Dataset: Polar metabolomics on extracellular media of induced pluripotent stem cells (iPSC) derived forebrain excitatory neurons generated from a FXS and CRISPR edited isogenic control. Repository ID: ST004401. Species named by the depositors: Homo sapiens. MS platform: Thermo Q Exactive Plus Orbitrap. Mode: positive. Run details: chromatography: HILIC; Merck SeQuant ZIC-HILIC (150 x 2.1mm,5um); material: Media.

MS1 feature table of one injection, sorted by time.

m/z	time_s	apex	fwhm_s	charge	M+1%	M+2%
123.068	617	7.4e4	10	-	-	-
89.108	617	7.3e4	36	-	-	-
353.129	617	7.1e4	22	-	-	-
205.118	617	5.9e4	12	-	-	-
139.120	617	4.6e4	13	-	-	-
129.139	617	4.6e4	51	-	-	-
170.081	617	4.4e4	147	-	-	-
122.060	617	4.2e4	10	-	-	-
156.102	617	3.9e4	16	-	-	-
225.124	617	3.0e4	16	-	-	-
84.081	618	2.9e5	20	-	-	-
139.098	618	2.7e5	13	-	-	-
124.041	618	1.4e5	32	-	-	-
248.113	618	8.2e4	14	-	-	-
476.200	618	7.2e4	22	-	-	-
345.127	618	6.1e4	25	-	-	-
165.139	618	5.7e4	16	-	-	-
137.107	618	5.4e4	30	-	-	-
150.091	618	4.5e4	12	-	-	-
140.021	618	4.5e4	16	-	-	-
162.091	618	3.5e4	12	-	-	-
398.265	618	2.2e4	7	-	-	-
125.038	619	1.6e5	78	-	-	-
217.950	619	1.0e5	54	-	-	-
143.118	619	8.4e4	22	-	-	-
167.118	619	7.3e4	30	-	-	-
143.049	619	4.7e4	10	-	-	-
211.029	619	4.4e4	38	-	-	-
139.988	619	4.2e4	71	-	-	-
149.082	619	4.1e4	70	-	-	-
181.097	619	3.4e4	20	-	-	-
104.122	619	3.3e4	7	-	-	-
229.166	619	2.8e4	16	-	-	-
266.109	621	2.1e5	32	-	-	-
104.120	621	1.0e5	29	-	-	-
75.056	621	4.6e4	22	-	-	-
197.129	621	4.0e4	84	-	-	-
145.047	621	3.2e4	10	-	-	-
118.093	621	2.7e4	10	-	-	-
268.111	622	1.2e5	28	-	-	-
